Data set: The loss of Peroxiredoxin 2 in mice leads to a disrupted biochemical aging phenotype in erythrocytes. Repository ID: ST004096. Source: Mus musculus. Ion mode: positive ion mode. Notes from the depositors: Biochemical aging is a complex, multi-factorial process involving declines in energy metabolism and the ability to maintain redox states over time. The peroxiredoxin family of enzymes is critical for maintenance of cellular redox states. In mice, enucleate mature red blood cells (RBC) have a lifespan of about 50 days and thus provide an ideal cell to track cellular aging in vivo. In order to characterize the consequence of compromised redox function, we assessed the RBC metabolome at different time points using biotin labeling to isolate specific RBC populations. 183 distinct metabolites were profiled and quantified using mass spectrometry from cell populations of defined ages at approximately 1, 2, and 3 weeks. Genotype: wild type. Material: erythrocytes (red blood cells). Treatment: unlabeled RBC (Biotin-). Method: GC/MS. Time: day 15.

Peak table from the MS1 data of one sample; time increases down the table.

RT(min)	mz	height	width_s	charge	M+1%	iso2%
10.03	71.0	1.6e5	2	-	-	-
10.03	86.1	1.5e5	1	-	-	-
10.03	63.1	1.3e5	1	-	-	-
10.03	134.1	1.3e5	1	-	-	-
10.03	238.1	1.3e5	1	-	-	-
10.03	55.1	1.2e5	1	-	-	-
10.03	118.1	1.1e5	1	-	-	-
10.03	98.5	1.1e5	2	-	-	-
10.03	128.1	1.1e5	1	-	-	-
10.03	119.0	1.0e5	1	-	-	-
10.03	222.1	9.9e4	1	-	-	-
10.03	204.2	9.6e4	1	-	-	-
10.03	190.1	9.6e4	2	-	-	-
10.03	330.1	9.5e4	1	-	-	-
10.03	60.0	8.7e4	1	-	-	-
10.03	56.2	8.7e4	2	-	-	-
10.03	93.1	8.6e4	1	-	-	-
10.03	196.1	8.5e4	1	-	-	-
10.03	65.1	7.4e4	2	-	-	-
10.03	194.2	7.3e4	2	-	-	-
10.03	205.3	7.2e4	2	-	-	-
10.03	61.1	7.1e4	1	-	-	-
10.03	90.2	7.0e4	2	-	-	-
10.03	188.2	6.8e4	2	-	-	-
10.03	165.1	6.4e4	1	-	-	-
10.03	153.1	6.3e4	1	-	-	-
10.04	224.2	2.6e5	2	-	-	-
10.04	89.1	2.1e5	2	-	-	-
10.04	223.4	1.6e5	2	-	-	-
10.04	70.1	8.2e4	2	-	-	-
10.04	150.1	6.9e4	1	-	-	-
10.04	120.1	6.7e4	1	-	-	-
10.04	95.2	5.9e4	1	-	-	-
10.04	119.3	6.2e4	2	-	-	-
10.06	209.1	9.9e4	2	-	-	-
10.06	265.2	1.6e5	2	-	-	-
10.06	280.2	1.1e5	1	-	-	-
10.06	192.1	6.8e4	1	-	-	-
10.07	281.1	1.1e5	3	-	-	-
10.07	265.5	1.0e5	2	-	-	-
10.07	266.1	8.5e4	1	-	-	-
10.07	72.4	9.8e4	2	-	-	-
10.07	205.9	7.0e4	4	-	-	-
10.09	206.3	1.4e5	4	-	-	-
10.09	193.1	6.8e4	2	-	-	-
10.09	299.2	6.5e4	1	-	-	-
10.11	257.2	2.5e5	1	1	21	-
10.11	241.2	9.9e4	1	1	21	-
10.11	229.2	8.8e4	1	-	-	-
10.11	361.3	6.3e4	1	-	-	-
10.11	273.3	1.1e5	1	-	-	-
10.11	93.0	6.4e4	2	-	-	-
10.11	72.4	2.3e5	1	-	-	-
10.11	146.0	8.7e4	1	-	-	-
10.11	86.0	7.0e4	2	-	-	-
10.12	174.2	2.4e5	1	-	-	-
10.12	149.0	7.3e4	3	-	-	-
10.12	59.2	6.8e4	1	-	-	-
10.12	214.2	9.6e4	1	-	-	-
10.14	96.2	7.2e4	1	-	-	-
10.16	281.1	9.3e4	5	-	-	-
10.16	148.1	8.7e4	2	-	-	-
10.16	157.2	1.7e5	1	-	-	-
10.16	208.2	1.6e5	8	-	-	-
10.16	256.2	9.3e4	1	-	-	-
10.16	142.1	8.7e4	1	-	-	-
10.16	133.0	7.2e4	2	-	-	-
10.16	70.2	5.9e4	1	-	-	-
10.16	141.3	5.8e4	1	-	-	-
10.19	205.6	5.8e4	2	-	-	-
10.19	191.0	7.6e4	4	-	-	-
10.23	209.1	1.0e5	3	-	-	-
10.23	96.1	9.0e4	3	-	-	-
10.23	76.6	6.4e4	2	-	-	-
10.25	280.5	6.8e4	2	-	-	-
10.26	133.0	8.5e4	1	-	-	-
10.26	281.3	1.1e5	1	-	-	-
10.26	72.3	8.5e4	1	-	-	-
10.28	146.5	9.4e4	3	-	-	-
10.28	145.9	6.5e4	3	-	-	-
10.29	206.3	1.0e5	2	-	-	-
10.29	133.2	6.8e4	1	-	-	-
10.29	96.1	7.2e4	3	-	-	-
10.29	221.2	5.9e4	1	-	-	-
10.32	69.0	6.7e4	3	-	-	-
10.33	206.6	2.2e5	1	-	-	-
10.33	75.0	2.4e5	2	-	-	-
10.33	285.3	1.9e5	1	-	-	-
10.33	116.7	1.2e5	1	-	-	-
10.33	129.2	8.1e4	2	-	-	-
10.33	191.2	7.5e4	3	-	-	-
10.33	117.3	6.8e4	2	-	-	-
10.34	72.5	1.1e5	2	-	-	-
10.36	77.0	1.1e5	3	-	-	-
10.39	205.9	7.6e4	2	-	-	-
10.39	132.9	6.3e4	1	-	-	-
10.40	191.0	9.8e4	4	-	-	-
10.41	406.1	6.2e4	1	-	-	-
10.41	405.1	1.1e5	2	-	-	-
10.41	156.2	6.3e4	2	-	-	-
10.41	78.2	5.9e4	2	-	-	-
10.41	327.2	1.2e5	1	1	27	21
10.41	281.1	8.6e4	4	-	-	-
10.42	206.2	6.5e4	2	-	-	-
10.45	264.2	1.4e5	2	-	-	-
10.45	149.2	1.1e5	2	-	-	-
10.49	221.2	6.2e4	1	-	-	-
10.49	96.0	8.2e4	1	-	-	-
10.50	206.4	7.5e4	2	-	-	-
10.50	188.3	1.3e5	2	-	-	-
10.50	191.2	1.1e5	1	-	-	-
10.50	428.3	1.0e5	2	-	-	-
10.50	429.3	7.1e4	1	1	43	-
10.51	188.0	1.4e5	1	-	-	-
10.51	174.2	9.0e4	1	-	-	-
10.51	131.1	6.5e4	2	-	-	-
10.51	72.2	1.0e5	2	-	-	-
10.51	518.3	7.5e4	2	-	-	-
10.52	148.2	1.0e5	2	-	-	-
10.56	281.1	1.0e5	2	-	-	-
10.56	156.1	5.9e4	1	-	-	-
10.57	72.2	7.5e4	2	-	-	-
10.58	299.2	6.3e4	4	-	-	-
10.58	206.6	1.1e5	3	-	-	-
10.60	133.3	1.5e5	2	-	-	-
10.60	132.7	8.9e4	2	-	-	-
10.60	68.7	7.5e4	1	-	-	-
10.60	104.2	1.1e5	1	-	-	-
10.60	245.3	8.8e4	2	-	-	-
10.60	78.4	8.4e4	2	-	-	-
10.60	133.1	2.7e5	2	-	-	-
10.60	90.0	2.4e5	1	-	-	-
10.60	55.1	2.4e5	1	-	-	-
10.60	105.1	2.3e5	1	-	-	-
10.60	78.0	1.7e5	1	-	-	-
10.60	71.2	1.6e5	1	-	-	-
10.60	77.2	1.5e5	2	-	-	-
10.60	69.1	1.3e5	1	-	-	-
10.60	79.1	1.1e5	1	-	-	-
10.60	119.0	1.1e5	1	-	-	-
10.60	89.2	8.5e4	2	-	-	-
10.60	106.1	8.2e4	2	-	-	-
10.60	56.2	8.2e4	2	-	-	-
10.60	85.1	6.1e4	2	-	-	-
10.60	131.9	5.8e4	1	-	-	-
10.60	134.2	5.8e4	1	-	-	-
10.61	117.1	1.1e5	1	-	-	-
10.61	65.2	8.5e4	2	-	-	-
10.61	103.0	6.4e4	2	-	-	-
10.61	267.0	6.2e4	3	-	-	-
10.61	280.7	6.1e4	1	-	-	-
10.61	118.1	5.9e4	1	-	-	-
10.61	76.9	1.1e5	2	-	-	-
10.62	149.1	5.8e4	2	-	-	-
10.63	96.0	1.1e5	1	-	-	-
10.64	146.1	8.3e4	1	-	-	-
10.64	191.1	7.3e4	4	-	-	-
10.65	69.1	6.9e4	2	-	-	-
10.68	299.2	8.5e4	3	-	-	-
10.68	206.0	7.1e4	2	-	-	-
10.72	254.3	6.5e4	1	1	29	-
10.72	154.2	2.1e5	2	-	-	-
10.73	74.0	2.6e5	2	-	-	-
10.73	133.0	1.3e5	2	-	-	-
10.73	172.0	1.1e5	1	-	-	-
10.73	229.3	1.0e5	1	-	-	-
10.73	206.4	9.9e4	3	-	-	-
10.73	188.9	6.3e4	2	-	-	-
10.73	59.1	2.3e5	1	1	5	8
10.73	228.2	2.3e5	1	-	-	-
10.73	86.1	2.2e5	1	-	-	-
10.73	200.2	2.0e5	1	1	23	-
10.73	173.3	2.0e5	1	-	-	-
10.73	88.2	1.8e5	1	-	-	-
10.73	155.2	1.8e5	2	-	-	-
10.73	316.3	1.7e5	1	-	-	-
10.73	131.1	1.6e5	1	-	-	-
10.73	146.2	1.6e5	2	-	-	-
10.73	116.9	1.5e5	1	-	-	-
10.73	186.0	1.5e5	1	-	-	-
10.73	218.2	1.5e5	1	-	-	-
10.73	114.1	1.4e5	1	-	-	-
10.73	140.1	1.3e5	1	-	-	-
10.73	115.1	1.2e5	1	-	-	-
10.73	148.1	1.2e5	2	-	-	-
10.73	214.3	1.0e5	1	-	-	-
10.73	157.1	1.0e5	2	-	-	-
10.73	77.2	9.6e4	2	-	-	-
10.73	112.1	9.3e4	1	-	-	-
10.73	315.3	9.2e4	2	-	-	-
10.73	202.2	8.9e4	1	-	-	-
10.73	71.1	8.4e4	2	-	-	-
10.73	55.1	8.0e4	1	-	-	-
10.73	69.1	7.4e4	2	-	-	-
10.73	126.2	7.3e4	2	-	-	-
10.73	57.1	6.9e4	1	-	-	-
10.73	143.2	6.6e4	2	-	-	-
10.73	149.2	6.1e4	3	-	-	-
10.73	66.2	5.8e4	1	-	-	-
10.74	132.0	1.5e5	1	-	-	-
10.75	281.3	1.3e5	4	-	-	-
10.76	76.9	1.1e5	3	-	-	-
10.76	209.3	7.4e4	2	-	-	-
10.76	221.1	6.2e4	2	-	-	-
10.77	281.0	1.3e5	3	-	-	-
10.77	191.3	5.8e4	2	-	-	-
10.78	152.2	6.2e4	2	-	-	-
10.79	243.1	7.7e4	1	-	-	-
10.79	55.1	8.4e4	1	-	-	-
10.80	93.1	6.3e4	2	-	-	-
10.82	148.1	9.1e4	1	-	-	-
10.82	281.5	7.2e4	3	-	-	-
10.82	146.3	8.9e4	3	-	-	-
10.82	280.6	6.1e4	2	-	-	-
10.83	218.3	9.9e4	1	-	-	-
10.84	206.7	1.0e5	3	-	-	-
10.85	146.5	7.5e4	1	-	-	-
10.85	69.1	5.8e4	2	-	-	-
10.85	221.3	6.1e4	2	-	-	-
10.87	72.6	8.8e4	2	-	-	-
10.88	74.4	8.3e4	2	-	-	-
10.88	299.2	7.7e4	2	-	-	-
10.88	117.0	6.9e4	1	-	-	-
10.89	59.2	5.8e4	1	-	-	-
10.93	96.1	8.6e4	3	-	-	-
10.94	206.1	6.8e4	5	-	-	-
10.94	299.3	8.5e4	2	-	-	-
10.95	146.3	7.7e4	2	-	-	-
10.96	149.1	1.4e5	2	-	-	-
10.97	76.0	7.1e4	3	-	-	-
10.99	96.1	6.2e4	2	-	-	-
10.99	206.5	2.0e5	1	-	-	-
11.00	133.1	5.9e4	2	-	-	-
11.00	66.3	5.8e4	1	-	-	-
11.00	146.7	1.7e5	2	-	-	-
11.02	148.2	7.2e4	2	-	-	-
11.02	71.8	6.3e4	2	-	-	-
11.03	133.0	7.0e4	3	-	-	-
11.06	208.1	1.8e5	5	-	-	-
11.07	72.3	8.1e4	3	-	-	-
11.09	281.1	1.4e5	2	1	14	28
11.09	191.1	7.4e4	7	-	-	-
11.09	221.2	5.9e4	1	1	24	-
11.09	55.2	6.1e4	2	-	-	-
11.10	206.2	8.4e4	2	-	-	-
11.10	149.2	7.0e4	1	-	-	-
11.10	299.2	8.2e4	2	-	-	-
11.11	96.3	6.9e4	2	-	-	-
11.11	75.3	6.3e4	1	-	-	-
11.12	217.0	7.6e4	1	-	-	-
11.13	149.2	7.7e4	1	-	-	-
11.14	192.2	7.4e4	1	-	-	-
11.14	96.1	7.2e4	2	-	-	-
11.15	205.5	5.8e4	3	-	-	-
11.16	148.9	6.8e4	2	-	-	-
11.19	76.7	7.5e4	3	-	-	-
11.19	205.8	6.6e4	2	-	-	-
11.20	74.2	7.3e4	2	-	-	-
11.20	69.1	6.2e4	2	-	-	-
11.21	206.4	9.7e4	1	-	-	-
11.21	299.1	9.2e4	1	-	-	-
11.24	133.1	8.6e4	6	-	-	-
11.25	146.8	1.7e5	2	-	-	-
11.25	204.5	5.8e4	2	-	-	-
11.28	96.0	7.4e4	2	-	-	-
11.28	149.0	6.9e4	2	-	-	-
11.28	146.0	5.8e4	2	-	-	-
11.28	206.6	2.6e5	2	-	-	-
11.28	191.2	7.9e4	3	-	-	-
11.29	205.1	6.4e4	3	-	-	-
11.29	282.1	5.9e4	1	-	-	-
11.33	280.9	8.7e4	4	-	-	-
11.33	74.6	7.5e4	2	-	-	-
11.33	95.7	6.1e4	2	-	-	-
11.34	190.9	5.8e4	1	-	-	-
11.35	201.3	1.1e5	1	-	-	-
11.35	56.1	1.0e5	2	-	-	-
11.35	311.4	9.2e4	1	-	-	-
11.35	191.1	8.9e4	2	-	-	-
11.35	96.1	7.1e4	4	-	-	-
11.35	171.2	6.2e4	1	-	-	-
11.36	312.4	2.4e5	1	-	-	-
11.36	133.1	1.9e5	1	-	-	-
11.36	57.1	1.9e5	1	-	-	-
11.36	97.1	1.6e5	1	-	-	-
11.36	146.2	1.5e5	1	-	-	-
11.36	95.2	1.4e5	1	-	-	-
11.36	269.4	1.1e5	2	-	-	-
11.36	71.2	1.0e5	1	-	-	-
11.36	185.1	9.3e4	1	-	-	-
11.36	98.0	8.2e4	1	-	-	-
11.36	310.9	8.1e4	1	-	-	-
11.36	115.0	7.9e4	2	-	-	-
11.36	84.2	7.7e4	2	-	-	-
11.36	143.3	7.7e4	2	-	-	-
11.36	143.9	7.4e4	1	-	-	-
11.36	69.9	7.2e4	1	-	-	-
11.36	59.1	7.1e4	2	-	-	-
11.36	285.2	7.1e4	2	-	-	-
11.36	94.5	6.6e4	2	-	-	-
11.36	111.3	6.0e4	1	-	-	-
11.36	128.4	2.1e5	1	-	-	-
11.36	81.1	1.5e5	1	-	-	-
11.36	83.1	1.2e5	1	-	-	-
11.36	61.1	7.9e4	1	-	-	-
11.36	89.1	6.8e4	1	-	-	-
11.37	300.1	5.8e4	2	-	-	-
11.40	145.9	6.5e4	3	-	-	-
11.41	281.2	1.1e5	6	-	-	-
11.41	267.2	7.7e4	2	-	-	-
11.41	148.1	9.1e4	2	-	-	-
11.44	299.2	1.2e5	6	-	-	-
11.44	209.2	8.9e4	3	-	-	-
11.45	281.2	1.5e5	2	-	-	-
11.45	72.2	7.3e4	1	-	-	-
11.45	221.1	6.7e4	2	-	-	-
11.45	130.9	6.5e4	2	-	-	-
11.46	282.4	5.9e4	2	-	-	-
11.46	207.9	1.4e5	4	-	-	-
11.46	148.0	7.2e4	3	-	-	-
11.49	95.9	1.3e5	1	-	-	-
11.53	205.9	8.8e4	1	-	-	-
11.53	265.2	7.1e4	2	-	-	-
11.54	191.1	2.6e5	1	1	17	17
11.54	306.3	1.6e5	1	-	-	-
11.54	204.2	1.3e5	1	-	-	-
11.54	218.2	1.2e5	1	-	-	-
11.54	319.2	7.8e4	1	-	-	-
11.54	320.1	6.2e4	1	-	-	-
11.54	148.2	1.0e5	2	-	-	-
11.54	205.1	7.9e4	2	-	-	-
11.54	149.1	7.8e4	3	-	-	-
11.54	96.1	6.9e4	4	-	-	-
11.54	313.3	6.1e4	3	-	-	-
11.55	72.6	2.7e5	1	-	-	-
11.55	318.6	5.9e4	2	-	-	-
11.55	205.6	6.4e4	2	-	-	-
11.56	281.2	1.0e5	4	-	-	-
11.56	146.1	8.2e4	1	-	-	-
11.57	299.1	1.6e5	3	1	32	-
11.57	72.2	8.9e4	2	-	-	-
11.58	221.2	6.5e4	5	-	-	-
11.58	282.2	5.8e4	2	-	-	-
11.61	70.1	1.1e5	1	-	-	-
11.61	134.4	8.7e4	2	-	-	-
11.62	69.1	1.7e5	1	-	-	-
11.62	119.1	1.7e5	1	-	-	-
11.62	79.1	1.6e5	1	-	-	-
11.62	56.1	1.5e5	1	-	-	-
11.62	65.1	1.3e5	2	-	-	-
11.62	134.0	1.3e5	1	-	-	-
11.62	103.0	1.3e5	2	-	-	-
11.62	273.3	1.3e5	1	-	-	-
11.62	106.1	1.0e5	1	1	15	14
11.62	148.2	8.5e4	1	-	-	-
11.62	115.2	6.5e4	1	-	-	-
11.62	78.1	2.1e5	2	-	-	-
11.62	77.1	1.6e5	1	-	-	-
11.62	117.2	1.6e5	2	-	-	-
11.62	89.2	1.3e5	1	-	-	-
11.62	85.1	1.1e5	1	-	-	-
11.63	74.1	9.5e4	4	-	-	-
11.63	206.6	1.3e5	2	-	-	-
11.64	149.1	6.7e4	1	-	-	-
11.64	95.1	5.9e4	3	-	-	-
11.65	301.1	8.1e4	1	-	-	-
11.68	92.9	7.5e4	2	-	-	-
11.68	206.7	2.4e5	2	-	-	-
11.68	95.8	7.3e4	2	-	-	-
11.71	209.2	9.4e4	1	-	-	-
11.71	221.2	8.7e4	2	-	-	-
11.72	132.7	6.5e4	3	-	-	-
11.73	300.2	1.1e5	2	-	-	-
11.73	93.2	6.9e4	1	-	-	-
11.73	314.2	6.0e4	5	-	-	-
11.73	281.2	1.2e5	4	-	-	-
11.74	74.1	1.1e5	5	-	-	-
11.74	76.1	5.8e4	1	-	-	-
11.75	209.0	6.1e4	2	-	-	-
11.75	301.1	6.2e4	1	-	-	-
11.77	206.2	9.9e4	1	-	-	-
11.78	96.1	8.2e4	2	-	-	-
11.78	146.4	8.1e4	4	-	-	-
11.78	129.1	6.5e4	1	-	-	-
11.78	281.2	9.9e4	2	-	-	-
11.79	300.2	6.6e4	2	-	-	-
11.81	193.1	5.8e4	3	-	-	-
11.82	327.3	1.3e5	1	-	-	-
11.82	328.4	6.9e4	1	-	-	-
11.82	212.1	6.5e4	2	-	-	-
11.83	96.0	1.1e5	1	-	-	-
11.83	206.6	7.8e4	2	-	-	-
11.83	74.1	6.5e4	3	-	-	-
11.84	301.2	5.9e4	3	-	-	-
11.85	96.2	1.2e5	1	-	-	-
11.85	191.1	1.1e5	4	-	-	-
11.85	208.1	1.7e5	10	-	-	-
11.85	93.1	1.1e5	2	-	-	-
11.86	132.4	6.0e4	1	-	-	-
11.87	297.1	7.4e4	5	-	-	-
